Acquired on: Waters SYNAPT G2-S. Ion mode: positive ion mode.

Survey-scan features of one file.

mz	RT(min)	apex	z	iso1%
1166.694	5.98	9.1e4	-	-
1169.017	5.98	9.0e4	2	172
1170.768	5.98	8.6e4	-	-
1170.701	5.98	8.3e4	-	-
1102.015	5.98	7.6e4	-	-
1098.125	5.98	6.9e4	-	-
1100.308	5.98	6.5e4	-	-
1166.878	5.98	6.3e4	-	-
1165.957	5.98	5.4e4	1	19
1112.370	5.98	4.3e4	-	-
1168.950	5.98	4.2e4	-	-
1106.420	5.98	3.7e4	-	-
1100.119	5.98	3.6e4	-	-
1170.943	5.98	3.5e4	-	-
1169.764	5.98	3.3e4	-	-
1175.324	5.98	3.3e4	1	56
1108.257	5.98	3.2e4	-	-
1168.888	5.98	3.1e4	-	-
1177.648	5.98	3.0e4	1	35
1177.200	5.98	3.0e4	-	-
1181.446	5.98	2.9e4	-	-
1168.525	5.98	2.8e4	-	-
1108.016	5.98	2.8e4	3	107
1112.082	5.98	2.7e4	-	-
1098.250	5.98	2.6e4	-	-
891.773	5.98	2.6e4	-	-
1176.823	5.98	2.6e4	2	116
1180.143	5.98	2.4e4	-	-
1176.203	5.98	2.1e4	-	-
1098.489	5.98	2.1e4	-	-
1111.015	5.98	1.8e4	-	-
1111.197	5.98	1.5e4	-	-
1108.424	5.98	1.4e4	-	-
1164.535	5.98	1.4e4	-	-
1180.522	5.98	1.3e4	-	-
1107.842	5.98	1.3e4	-	-
1172.572	5.98	1.3e4	-	-
1098.421	5.98	1.2e4	-	-
1175.262	5.98	1.2e4	-	-
1175.575	5.98	1.2e4	-	-
1102.307	5.98	1.2e4	-	-
1171.076	5.98	1.1e4	-	-
1181.830	6.03	9.0e4	-	-
1181.895	6.03	6.4e4	-	-
1181.960	6.03	5.9e4	-	-
1181.641	6.03	5.9e4	1	12
1050.795	6.03	5.8e4	-	-
1181.514	6.03	5.3e4	-	-
1036.891	6.03	4.7e4	-	-
1112.490	6.03	4.5e4	-	-
1181.580	6.03	4.4e4	-	-
1112.617	6.03	3.5e4	-	-
1111.904	6.03	2.8e4	-	-
1181.335	6.03	2.7e4	1	43
1111.968	6.03	2.3e4	3	198
1107.909	6.03	2.3e4	-	-
1181.268	6.03	2.1e4	2	206
1171.015	6.03	2.0e4	-	-
1168.837	6.03	2.0e4	-	-
1182.086	6.03	2.0e4	-	-
1050.575	6.03	2.0e4	3	137
1180.635	6.03	1.6e4	-	-
1050.744	6.03	1.6e4	-	-
1176.576	6.03	1.6e4	-	-
1176.698	6.03	1.5e4	-	-
1108.313	6.03	1.5e4	-	-
1170.959	6.03	1.5e4	-	-
1050.966	6.03	1.3e4	-	-
1180.709	6.03	1.2e4	-	-
1111.842	6.03	1.1e4	1	94
1112.261	6.07	6.8e4	-	-
1112.034	6.07	3.8e4	2	128
1097.543	6.07	3.7e4	-	-
1112.137	6.07	3.2e4	-	-
995.437	6.07	3.0e4	-	-
1050.686	6.07	2.8e4	-	-
1050.516	6.07	2.7e4	-	-
1050.851	6.07	1.9e4	-	-
1177.393	6.07	1.4e4	-	-
995.542	6.07	1.2e4	-	-
1166.281	6.10	5.7e4	-	-
1112.428	6.10	4.5e4	-	-
1050.404	6.10	2.1e4	2	127
1050.630	6.10	2.1e4	-	-
1169.393	6.10	1.9e4	-	-
1175.705	6.10	1.3e4	-	-
1112.195	6.12	3.9e4	-	-
1100.372	6.12	3.8e4	-	-
1050.461	6.12	3.6e4	-	-
1169.204	6.12	3.4e4	-	-
1097.600	6.12	2.0e4	-	-
1039.568	6.12	1.8e4	-	-
1101.072	6.12	1.6e4	-	-
1188.088	6.12	1.3e4	-	-
1036.730	6.14	3.8e4	-	-
985.062	6.14	2.3e4	-	-
982.281	6.14	1.6e4	-	-
1050.355	6.14	1.2e4	-	-
1118.018	6.14	1.2e4	-	-
995.491	6.14	9.6e3	-	-
397.219	6.15	2.3e4	-	-
1037.009	6.17	2.0e4	-	-
1165.878	6.17	1.3e4	-	-
1112.017	6.19	2.2e4	-	-
1112.321	6.19	1.5e4	-	-
1039.955	6.19	1.2e4	3	112
384.274	6.23	8.2e4	-	-
1101.366	6.23	2.4e4	-	-
411.198	6.23	1.2e4	-	-
1100.606	6.23	1.1e4	-	-
1101.253	6.23	1.0e4	-	-
218.154	6.27	4.8e4	-	-
1101.181	6.27	2.6e4	-	-
1100.535	6.27	1.5e4	-	-
1100.891	6.27	1.2e4	-	-
1112.430	6.27	1.1e4	-	-
984.846	6.28	1.7e4	-	-
1112.185	6.28	1.5e4	-	-
1108.011	6.28	1.1e4	-	-
984.956	6.28	9.7e3	-	-
1181.641	6.30	1.5e4	-	-
1169.386	6.40	1.9e4	-	-
1170.710	6.40	1.4e4	-	-
1166.516	6.40	1.4e4	-	-
1166.450	6.40	1.3e4	-	-
1169.886	6.40	1.2e4	-	-
1101.330	6.42	1.9e4	-	-
1101.245	6.42	1.6e4	-	-
1050.571	6.42	1.4e4	-	-
1101.422	6.42	1.4e4	-	-
1101.663	6.42	1.3e4	-	-
1100.024	6.42	1.1e4	1	12
1097.596	6.42	9.8e3	-	-
982.227	6.48	2.5e4	-	-
1112.553	6.52	1.7e4	-	-
1100.354	6.52	1.5e4	-	-
1112.308	6.52	1.3e4	-	-
1097.663	6.52	1.2e4	-	-
1097.540	6.52	1.1e4	-	-
1099.494	6.52	1.1e4	-	-
1101.133	6.52	9.7e3	3	146
1101.722	6.59	2.0e4	-	-
1100.661	6.59	1.6e4	-	-
553.293	6.69	1.2e4	-	-
1036.961	6.69	9.8e3	-	-
219.136	6.71	2.0e4	-	-
1039.345	6.71	1.3e4	-	-
151.112	6.75	4.8e4	-	-
240.232	6.98	1.2e4	-	-
221.151	6.99	1.9e4	-	-
346.168	7.23	6.4e4	1	15
179.143	7.23	9.8e3	1	14
230.248	7.26	1.5e4	-	-
453.167	7.39	1.3e4	-	-
337.104	7.56	1.2e4	1	19
354.285	7.63	1.5e4	1	22
304.300	7.71	2.4e4	1	21
258.279	7.73	1.4e4	1	20
332.331	7.95	3.2e4	1	23
332.331	8.02	8.8e4	1	21
365.136	8.11	9.8e3	1	24
332.331	8.13	4.1e5	1	21
402.357	8.15	2.5e4	1	21
496.339	8.18	9.3e4	1	23
489.209	8.18	1.3e4	1	21
505.182	8.18	1.0e4	1	22
644.457	8.18	9.9e3	1	33
335.125	8.20	1.3e4	-	-
600.431	8.20	1.0e4	1	29
351.099	8.20	1.0e4	-	-
284.331	8.22	4.4e4	1	17
326.378	8.30	3.0e4	1	21
482.359	8.34	2.2e4	1	26
360.362	8.40	2.3e4	1	24
360.362	8.50	9.9e4	1	25
430.388	8.55	1.3e4	1	26
556.441	8.75	1.1e4	1	25
524.370	8.77	4.2e4	1	27
468.389	8.77	1.2e4	1	25
512.415	8.77	1.1e4	1	31
363.310	8.79	1.1e4	1	21
413.265	9.95	2.1e4	1	26
429.239	9.95	1.9e4	1	22
393.297	9.98	1.7e4	-	-
550.627	10.20	5.6e4	1	35
509.323	10.70	3.9e4	1	25
493.349	10.70	2.1e4	1	28
327.253	10.70	1.3e4	1	20
782.597	10.74	9.7e3	1	44
663.453	11.34	1.7e4	1	43
685.434	11.34	1.2e4	1	44
701.408	11.34	1.2e4	1	38
537.355	11.62	7.7e4	1	25
521.381	11.62	3.4e4	1	28
516.425	11.62	1.9e4	1	29
355.284	11.62	1.3e4	1	18
522.597	12.39	1.2e4	1	38
565.385	12.97	3.5e4	1	30
549.411	12.98	2.0e4	1	31
544.456	12.98	1.2e4	1	37
